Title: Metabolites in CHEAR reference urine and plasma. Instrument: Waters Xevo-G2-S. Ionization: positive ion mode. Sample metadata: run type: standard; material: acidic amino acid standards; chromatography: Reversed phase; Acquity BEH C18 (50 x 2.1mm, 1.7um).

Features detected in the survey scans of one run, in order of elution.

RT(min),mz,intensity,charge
3.73,269.998,4.5e2,-
3.73,148.978,4.3e2,-
3.73,351.980,3.4e2,-
3.75,141.957,1.1e3,-
3.75,312.005,1.1e3,-
3.75,184.986,9.2e2,-
3.75,238.057,8.2e2,-
3.75,340.962,5.2e2,-
3.75,255.003,5.0e2,-
3.75,237.011,5.0e2,-
3.75,252.004,4.1e2,-
3.75,171.147,3.0e2,-
3.75,191.518,2.8e2,-
3.77,237.545,1.4e3,-
3.77,251.057,7.8e2,-
3.77,144.993,6.6e2,-
3.77,154.072,6.5e2,-
3.77,143.992,5.6e2,-
3.77,558.241,5.2e2,-
3.78,229.147,7.2e2,-
3.78,372.085,6.5e2,-
3.78,340.949,5.2e2,-
3.78,236.037,3.4e2,-
3.78,158.006,3.2e2,-
3.78,97.992,3.1e2,-
3.78,159.963,2.8e2,-
3.80,195.532,6.8e2,-
3.80,597.068,6.8e2,1
3.80,372.054,4.4e2,-
3.80,255.067,2.6e2,-
3.82,238.045,1.2e3,-
3.82,229.137,1.1e3,-
3.82,122.549,4.5e2,-
3.82,156.968,3.4e2,-
3.82,135.992,2.5e2,-
3.84,275.054,1.1e3,-
3.84,297.617,6.2e2,-
3.84,102.040,5.9e2,-
3.84,376.927,5.8e2,-
3.84,137.970,5.7e2,-
3.84,559.272,5.7e2,-
3.84,327.982,5.2e2,-
3.84,559.300,5.0e2,-
3.84,146.062,4.1e2,-
3.84,343.961,3.6e2,-
3.85,311.999,6.3e2,-
3.85,525.129,3.4e2,-
3.85,239.052,3.1e2,-
3.85,253.031,2.8e2,-
3.85,158.001,2.7e2,-
3.87,182.986,1.6e3,-
3.87,130.967,8.0e2,-
3.87,574.051,5.5e2,-
3.87,392.036,4.0e2,-
3.87,272.004,3.8e2,-
3.87,236.950,3.4e2,-
3.87,195.537,3.4e2,-
3.87,158.933,3.1e2,-
3.89,1112.600,1.2e3,-
3.89,557.222,1.0e3,-
3.89,257.010,5.7e2,-
3.89,556.146,5.3e2,-
3.89,252.006,4.9e2,-
3.89,303.881,3.8e2,-
3.89,159.959,3.7e2,-
3.89,1134.572,3.7e2,-
3.89,176.950,3.3e2,-
3.89,186.023,3.2e2,-
3.89,559.088,2.8e2,-
3.89,102.023,2.1e2,-
3.89,624.030,2.0e2,-
3.89,597.092,1.9e2,-
3.91,186.967,1.0e3,-
3.91,172.955,8.3e2,-
3.91,556.175,6.9e2,-
3.91,556.129,5.9e2,-
3.91,575.745,4.0e2,-
3.91,598.085,3.8e2,-
3.91,195.547,3.5e2,-
3.91,391.043,3.1e2,-
3.91,541.080,2.8e2,-
3.91,601.029,2.7e2,-
3.92,372.072,1.4e3,-
3.92,144.984,5.0e2,-
3.92,194.023,4.8e2,-
3.92,556.033,3.6e2,-
3.92,239.036,3.5e2,-
3.92,350.955,3.0e2,-
3.92,148.931,2.5e2,-
3.94,556.192,1.2e3,-
3.94,178.120,9.3e2,-
3.94,259.035,8.1e2,-
3.94,175.030,7.7e2,-
3.94,146.060,4.7e2,-
3.94,205.964,4.1e2,-
3.94,301.527,3.9e2,-
3.94,342.957,2.7e2,-
3.96,372.067,1.6e3,-
3.96,569.072,9.0e2,-
3.96,185.112,7.6e2,-
3.96,112.021,7.4e2,-
3.96,176.971,5.1e2,-
3.96,138.993,4.4e2,-
3.96,122.546,3.6e2,-
3.98,184.034,9.3e2,-
3.98,556.158,9.2e2,-
3.98,1111.425,6.7e2,-
3.98,292.018,4.9e2,-
3.98,502.107,4.7e2,-
3.98,238.039,4.5e2,-
3.98,251.992,4.4e2,-
3.98,1114.548,4.2e2,-
3.98,425.183,3.7e2,-
3.98,341.961,3.2e2,-
3.98,348.984,2.4e2,-
3.98,171.143,2.2e2,-
3.99,1133.538,1.3e3,1
3.99,1113.586,1.2e3,-
3.99,557.208,9.0e2,-
3.99,255.011,8.2e2,-
3.99,253.045,7.7e2,-
3.99,174.959,7.5e2,-
3.99,159.968,6.6e2,-
3.99,196.521,6.0e2,-
3.99,597.074,5.1e2,-
3.99,172.967,4.7e2,-
3.99,272.006,4.6e2,-
3.99,239.048,4.2e2,-
3.99,1113.495,3.8e2,-
3.99,110.018,3.2e2,-
3.99,1112.413,2.7e2,-
3.99,461.005,2.3e2,-
4.01,663.056,7.6e2,-
4.01,332.026,6.1e2,-
4.01,632.106,5.4e2,-
4.01,269.985,5.3e2,-
4.01,390.056,5.1e2,-
4.01,171.154,5.0e2,-
4.01,390.035,4.6e2,-
4.01,390.088,4.6e2,-
4.01,502.127,4.2e2,-
4.01,135.996,3.5e2,-
4.03,381.051,1.3e3,-
4.03,139.992,1.3e3,-
4.03,403.037,1.2e3,-
4.03,361.060,9.6e2,-
4.03,195.523,6.1e2,-
4.03,186.980,5.2e2,-
4.03,286.885,3.8e2,-
4.03,456.031,3.2e2,-
4.03,392.028,2.8e2,-
4.03,172.945,2.1e2,-
4.05,279.102,1.4e3,-
4.05,1134.518,9.0e2,-
4.05,559.281,7.6e2,-
4.05,227.009,7.0e2,-
4.05,403.048,6.9e2,-
4.05,557.195,6.6e2,-
4.05,195.541,4.9e2,-
4.05,1133.570,4.9e2,-
4.05,288.921,4.4e2,-
4.05,569.094,3.9e2,-
4.05,156.964,3.7e2,-
4.05,258.892,3.6e2,-
4.05,350.958,3.1e2,-
4.05,754.195,3.1e2,-
4.06,182.987,1.5e3,-
4.06,273.046,1.1e3,-
4.06,170.095,7.6e2,-
4.06,138.990,5.9e2,-
4.06,253.035,5.6e2,-
4.06,558.226,3.7e2,-
4.06,255.954,3.4e2,-
4.06,297.030,3.0e2,-
4.06,358.989,2.6e2,-
4.06,601.038,1.9e2,-
4.08,501.121,1.4e3,-
4.08,168.078,1.4e3,-
4.08,144.082,1.4e3,-
4.08,130.066,1.2e3,-
4.08,115.055,9.5e2,-
4.08,155.073,8.5e2,-
4.08,128.063,7.7e2,-
4.08,582.108,5.7e2,-
4.08,156.084,5.2e2,-
4.08,145.069,5.0e2,-
4.08,141.055,4.1e2,-
4.08,502.139,4.0e2,-
4.08,143.075,2.7e2,-
4.08,386.966,2.5e2,-
4.10,168.082,1.5e3,-
4.10,157.089,9.6e2,-
4.10,156.080,7.0e2,-
4.10,1113.516,6.2e2,-
4.10,1113.607,4.9e2,-
4.10,575.756,4.4e2,-
4.10,372.083,4.1e2,-
4.10,547.096,2.7e2,-
4.12,350.996,1.6e3,-
4.12,184.988,9.5e2,-
4.12,178.126,8.0e2,-
4.12,176.955,5.7e2,-
4.12,569.064,5.4e2,-
4.12,597.064,5.2e2,-
4.12,239.045,4.9e2,-
4.12,297.615,4.7e2,-
4.12,159.974,3.5e2,-
4.12,135.991,3.4e2,-
4.12,286.880,3.3e2,-
4.12,97.993,3.2e2,-
4.12,197.111,2.9e2,-
4.13,174.955,8.2e2,-
4.13,582.099,6.7e2,-
4.13,90.527,6.7e2,-
4.13,236.937,6.4e2,-
4.13,292.025,5.6e2,-
4.15,139.985,1.0e3,-
4.15,556.167,7.2e2,-
4.15,525.106,5.9e2,-
4.15,575.245,5.6e2,-
4.15,175.033,4.7e2,-
4.15,293.854,4.5e2,-
4.15,556.042,4.3e2,-
4.15,585.059,4.0e2,-
4.15,1149.507,3.0e2,-
4.15,114.970,2.8e2,-
4.15,221.017,2.5e2,-
4.15,140.066,1.8e2,-
4.17,259.031,8.7e2,-
4.17,194.524,6.3e2,-
4.17,578.220,5.9e2,-
4.17,390.080,5.8e2,-
4.17,177.965,3.5e2,-
4.17,1133.481,3.4e2,-
4.17,236.955,2.3e2,-
4.17,461.005,2.2e2,-
4.19,1112.610,1.1e3,-
4.19,104.108,4.2e2,-
4.19,255.067,3.8e2,-
4.19,110.024,3.1e2,-
4.19,1113.487,2.8e2,-
4.19,377.046,2.6e2,-
4.20,280.100,5.7e2,-
4.20,186.537,5.4e2,-
4.20,556.088,4.4e2,-
4.20,154.988,3.7e2,-
4.20,1114.539,3.4e2,-
4.20,128.058,3.2e2,-
4.20,113.964,2.8e2,-
4.22,170.099,7.6e2,-
4.22,172.954,7.1e2,-
4.22,236.946,6.5e2,-
4.22,557.206,6.1e2,-
4.22,270.004,5.6e2,-
4.22,195.031,3.1e2,-
4.24,559.291,7.2e2,-
4.24,556.122,4.4e2,-
4.24,171.110,3.4e2,-
4.26,111.022,9.0e2,-
4.26,1134.542,5.5e2,1
4.26,303.888,5.4e2,-
4.27,1133.522,1.4e3,-
4.27,273.038,1.4e3,-
4.27,141.959,1.3e3,-
4.27,579.251,1.1e3,-
4.27,182.993,8.2e2,-
4.27,557.197,7.5e2,-
4.27,255.005,7.5e2,-
4.27,597.076,4.9e2,-
4.27,158.003,3.6e2,-
4.27,301.074,3.4e2,-
4.27,594.230,3.2e2,-
4.27,280.087,3.0e2,-
4.27,601.024,2.5e2,-
4.29,558.257,1.4e3,-
4.29,312.009,8.6e2,-
4.29,159.968,7.5e2,-
4.29,195.522,7.3e2,-
4.29,1134.501,6.3e2,-
4.29,194.023,5.4e2,-
4.29,135.992,4.3e2,-
4.29,251.995,3.1e2,-
4.31,194.118,1.4e3,-
4.31,259.027,1.2e3,-
4.31,575.251,8.3e2,-
4.31,236.937,7.1e2,-
4.31,1113.603,5.1e2,-
4.31,391.058,4.9e2,-
4.31,303.879,4.2e2,-
4.31,297.044,3.8e2,-
4.31,585.052,3.2e2,-
4.31,276.054,2.8e2,-
4.33,290.040,6.4e2,-
4.33,250.073,6.3e2,-
4.33,175.028,4.9e2,-
4.33,174.963,4.1e2,-
4.33,251.985,3.8e2,-
4.33,582.120,3.7e2,-
4.33,391.081,3.6e2,-
4.33,538.259,3.2e2,-
4.33,186.019,2.4e2,-
4.34,556.187,1.5e3,-
4.34,597.051,5.8e2,-
4.34,195.543,4.4e2,-
4.34,569.097,4.2e2,-
4.34,97.992,3.8e2,-
4.34,301.527,2.8e2,-
4.36,556.347,6.0e2,-
4.36,351.997,5.9e2,-
4.36,195.120,3.8e2,-
4.36,252.107,2.6e2,-
4.36,254.974,2.6e2,-
4.36,176.932,2.5e2,-
4.38,390.039,6.9e2,-
4.38,597.062,6.5e2,-
4.38,110.022,5.9e2,-
4.38,159.972,3.3e2,-
4.38,574.043,3.3e2,-
4.38,96.960,3.2e2,-
4.38,196.024,2.7e2,-
4.40,501.098,8.6e2,-
4.40,547.092,4.8e2,-
4.41,238.050,1.0e3,-
4.41,255.010,9.4e2,-
4.41,275.042,4.4e2,-
4.41,177.970,4.2e2,-
4.41,1155.499,4.0e2,-
4.41,186.547,2.8e2,-
4.43,251.062,9.1e2,-
4.43,178.128,6.2e2,-
4.43,502.122,5.4e2,-
4.43,195.033,4.0e2,-
4.43,569.068,3.4e2,-
4.43,386.952,3.0e2,-
4.45,271.029,1.6e3,-
4.45,168.082,1.2e3,-
4.45,171.103,8.8e2,-
4.45,157.086,8.4e2,-
4.45,155.077,5.1e2,-
4.45,229.138,3.5e2,-
4.45,144.996,2.3e2,-
4.47,556.210,1.5e3,-
4.47,168.086,9.5e2,-
4.47,128.064,7.5e2,-
4.47,156.080,5.9e2,-
4.47,327.974,4.3e2,-
4.47,523.090,4.0e2,-
4.47,351.980,4.0e2,-
4.47,556.339,3.3e2,-
4.47,183.021,2.3e2,-
4.48,578.239,1.5e3,-
4.48,558.309,8.0e2,-
4.48,390.046,5.7e2,-
4.48,146.060,4.7e2,-
4.48,158.943,4.4e2,-
4.48,594.231,3.6e2,-
4.48,463.948,2.3e2,-
4.48,298.859,2.1e2,-
4.50,372.066,1.0e3,-
4.50,274.023,5.2e2,-
4.50,390.082,4.5e2,-
4.50,502.133,3.9e2,-
4.50,175.024,3.6e2,-
4.50,144.978,2.5e2,-
4.52,143.994,9.3e2,-
4.52,275.052,7.7e2,-
4.52,174.964,5.0e2,-
4.52,156.964,3.0e2,-
4.52,182.513,2.5e2,-
4.54,172.957,1.1e3,-
4.54,312.010,8.0e2,-
4.54,1133.545,6.3e2,-
4.54,171.149,4.4e2,-
4.54,525.116,4.3e2,-
4.54,296.860,4.2e2,-
4.54,376.930,3.2e2,-
4.55,391.067,6.0e2,-
4.55,186.539,5.6e2,-
4.55,585.053,4.9e2,-
4.55,388.039,4.8e2,-
4.55,258.882,3.1e2,-
4.55,81.521,2.8e2,-
4.55,237.011,2.5e2,-
4.55,597.083,2.5e2,-
4.57,273.042,1.2e3,-
4.57,251.068,1.0e3,-
4.57,178.122,9.2e2,-
4.57,174.953,6.9e2,-
4.57,286.879,5.7e2,-
4.57,184.031,3.3e2,-
4.57,175.037,3.2e2,-
4.57,297.041,3.1e2,-
4.59,144.005,5.4e2,-
4.59,257.014,3.5e2,-
4.59,306.889,3.2e2,-
4.59,158.004,2.6e2,-
4.59,388.031,2.3e2,-
4.61,172.951,5.6e2,-
4.61,138.984,4.2e2,-
4.61,296.007,3.6e2,-
